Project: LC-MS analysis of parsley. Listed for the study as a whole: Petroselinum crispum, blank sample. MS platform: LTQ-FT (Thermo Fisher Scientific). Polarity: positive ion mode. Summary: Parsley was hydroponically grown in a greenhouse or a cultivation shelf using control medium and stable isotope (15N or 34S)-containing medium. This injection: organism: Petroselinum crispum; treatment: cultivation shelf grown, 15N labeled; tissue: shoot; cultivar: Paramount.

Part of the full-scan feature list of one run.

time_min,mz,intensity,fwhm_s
90.85,354.3198,1.5e4,148
91.13,295.2275,7.3e4,19
91.13,277.2169,4.6e4,13
91.30,399.2522,2.1e4,18
91.43,679.3497,4.6e4,23
91.47,658.4198,8.1e4,23
91.47,651.4295,3.6e4,21
91.52,599.4124,8.8e4,23
91.52,565.4071,8.6e4,15
91.52,617.4235,5.5e4,21
91.52,635.4341,3.0e4,21
91.52,581.4024,2.1e4,21
91.52,615.4082,2.1e4,21
91.69,377.1034,4.6e4,18
91.69,282.2801,2.8e4,23
91.73,481.3757,2.2e4,31
91.78,498.4025,3.2e4,34
91.91,684.4355,5.8e4,21
91.91,705.3649,4.9e4,21
91.91,295.2277,2.0e4,13
91.91,689.3913,1.7e4,24
91.95,487.3438,2.5e4,18
92.31,536.2668,2.7e4,17
92.31,522.2512,2.0e4,17
92.31,505.2243,1.8e4,17
92.50,327.2723,8.1e4,281
92.59,1082.2122,3.8e4,25
92.91,726.4466,1.5e4,20
92.96,1087.8779,1.5e4,20
93.05,708.5154,2.4e4,375
93.24,680.4837,6.8e4,460
93.24,395.2244,3.4e4,52
93.29,663.4568,1.3e5,585
93.29,694.4997,8.0e4,458
93.38,327.2724,7.9e4,119
93.38,660.4356,2.2e4,19
93.42,354.3200,1.5e4,148
93.51,681.4874,2.5e4,377
93.69,827.3914,6.1e4,18
93.77,421.3180,1.8e4,21
